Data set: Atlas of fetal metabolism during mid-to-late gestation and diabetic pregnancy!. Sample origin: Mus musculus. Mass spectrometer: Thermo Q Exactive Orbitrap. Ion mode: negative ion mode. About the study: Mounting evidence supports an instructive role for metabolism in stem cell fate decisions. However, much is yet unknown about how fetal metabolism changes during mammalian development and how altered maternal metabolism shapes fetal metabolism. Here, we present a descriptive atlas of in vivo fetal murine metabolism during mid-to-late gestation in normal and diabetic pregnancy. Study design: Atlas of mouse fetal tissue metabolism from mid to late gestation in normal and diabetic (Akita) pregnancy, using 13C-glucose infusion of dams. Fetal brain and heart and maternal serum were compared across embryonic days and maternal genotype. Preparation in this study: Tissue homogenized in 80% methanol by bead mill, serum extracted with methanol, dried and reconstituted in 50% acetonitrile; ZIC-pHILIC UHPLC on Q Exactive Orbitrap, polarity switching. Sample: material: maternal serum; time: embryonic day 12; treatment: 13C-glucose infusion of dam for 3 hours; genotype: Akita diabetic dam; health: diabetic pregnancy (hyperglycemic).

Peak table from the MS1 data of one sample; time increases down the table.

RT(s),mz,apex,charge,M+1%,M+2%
1005,350.8683,1.1e7,1,4,7
1005,456.8321,4.0e6,1,5,8
1005,522.8032,2.7e6,-,-,-
1005,363.8581,1.5e6,-,-,-
1005,500.8218,1.4e6,-,-,-
1005,562.7956,1.3e6,-,-,-
1005,394.8578,1.1e6,-,-,-
1005,383.8544,8.1e5,-,-,-
1009,244.9044,2.7e7,1,2,6
1009,310.8761,1.8e7,1,3,6
1009,432.8135,6.8e6,1,6,13
1009,288.8943,4.5e6,-,-,-
1009,472.8058,2.4e6,-,-,-
1009,538.7770,1.9e6,-,-,-
1009,516.7951,1.3e6,-,-,-
1009,424.8268,1.2e6,-,-,-
1009,371.8448,1.1e6,-,-,-
1009,372.8760,1.0e6,-,-,-
1009,328.8864,9.8e5,-,-,-
1009,644.7410,9.3e5,-,-,-
1009,578.7696,8.6e5,-,-,-
1009,293.8973,7.5e5,-,-,-
1012,204.9118,4.8e7,1,2,7
1012,326.8498,1.2e7,1,4,13
1012,366.8421,7.3e6,1,4,13
1012,222.9223,1.7e6,-,-,-
1012,554.7509,1.6e6,-,-,-
1012,388.8500,1.5e6,-,-,-
1012,532.7692,1.5e6,-,-,-
1012,488.7795,1.5e6,-,-,-
1012,178.9324,1.4e6,-,-,-
1012,410.8318,1.3e6,-,-,-
1012,187.9327,1.2e6,-,-,-
1012,266.9125,7.3e5,-,-,-
1012,344.8604,7.0e5,-,-,-
1012,594.7437,6.5e5,-,-,-
1015,138.9398,3.8e7,1,1,7
1015,182.9297,2.2e7,1,2,7
1015,260.8785,1.8e7,1,2,14
1015,200.9403,6.7e6,1,3,7
1015,304.8681,5.9e6,1,3,13
1015,382.8161,4.9e6,1,4,21
1015,448.7875,4.8e6,-,-,-
1015,156.9503,4.7e6,-,-,-
1015,426.8055,1.8e6,-,-,-
1015,548.7431,1.3e6,-,-,-
1015,570.7247,1.1e6,-,-,-
1015,450.7854,1.0e6,-,-,-
1015,504.7532,9.4e5,-,-,-
1015,488.8056,6.5e5,-,-,-
1018,220.8858,4.5e7,1,2,13
1018,342.8236,9.6e6,1,4,21
1018,118.9559,3.9e6,-,-,-
1018,464.7611,3.4e6,1,6,30
1018,398.7898,3.2e6,1,4,28
1018,282.8863,3.1e6,1,4,15
1018,404.8238,2.6e6,1,6,19
1018,442.7795,2.0e6,-,-,-
1018,564.7170,1.2e6,-,-,-
1018,238.8963,1.2e6,-,-,-
1018,504.7795,8.7e5,-,-,-
1018,586.6989,8.6e5,-,-,-
1018,161.9558,8.1e5,-,-,-
1018,360.8343,7.4e5,-,-,-
1021,276.8523,1.2e7,1,2,21
1021,320.8418,8.9e6,1,4,21
1021,358.7977,6.7e6,1,4,27
1021,420.7978,3.6e6,1,5,29
1021,480.7350,2.5e6,1,4,35
1021,382.8420,1.1e6,-,-,-
1021,580.6908,8.8e5,-,-,-
1021,285.8526,7.3e5,-,-,-
1024,160.9477,2.7e7,1,2,7
1024,458.7535,1.9e6,1,5,35
1024,414.7638,1.9e6,-,-,-
1024,496.7089,1.4e6,-,-,-
1024,520.7529,1.1e6,-,-,-
1024,416.7618,7.0e5,-,-,-
1024,116.9717,6.8e5,-,-,-
1024,558.7089,6.7e5,1,21,39
1028,116.9579,5.9e7,1,1,7
1028,236.8598,3.6e7,1,2,20
1028,198.9037,2.9e7,1,2,14
1028,154.9138,2.1e7,1,1,13
1028,72.9681,1.5e7,-,-,-
1028,336.8159,1.0e7,1,3,28
1028,298.8601,5.6e6,1,4,21
1028,292.8263,5.3e6,1,3,29
1028,139.9738,4.5e6,-,-,-
1028,216.9143,4.4e6,1,2,15
1028,436.7714,3.9e6,1,5,36
1028,95.9840,3.6e6,-,-,-
1028,260.9044,3.2e6,1,4,16
1028,374.7714,2.9e6,1,4,35
1028,254.8704,2.8e6,1,3,20
1028,398.8157,2.0e6,1,6,28
1028,172.9243,1.4e6,-,-,-
1028,474.7271,1.1e6,-,-,-
1028,536.7269,1.1e6,-,-,-
1031,74.9662,1.1e6,-,-,-
1031,430.7373,7.4e5,-,-,-
1034,72.9682,1.4e7,-,-,-
1048,72.9681,6.4e6,-,-,-
1069,94.9790,1.4e6,-,-,-
1116,94.9914,6.4e5,-,-,-
1156,94.9914,6.7e5,-,-,-
1199,94.9790,1.2e6,-,-,-
1210,94.9914,7.2e5,-,-,-
1213,94.9791,1.1e6,-,-,-
1228,94.9914,7.2e5,-,-,-
1312,94.9790,1.2e6,-,-,-
1326,94.9790,1.1e6,-,-,-
1333,94.9790,1.2e6,-,-,-
1374,94.9790,1.9e6,-,-,-
1377,172.9563,8.1e5,-,-,-
1384,166.0527,1.7e6,-,-,-
1387,94.9790,2.4e6,-,-,-
1405,166.0527,1.8e6,-,-,-
1430,94.9790,2.5e6,-,-,-
1516,166.0527,2.2e6,-,-,-
1576,166.0527,2.4e6,-,-,-
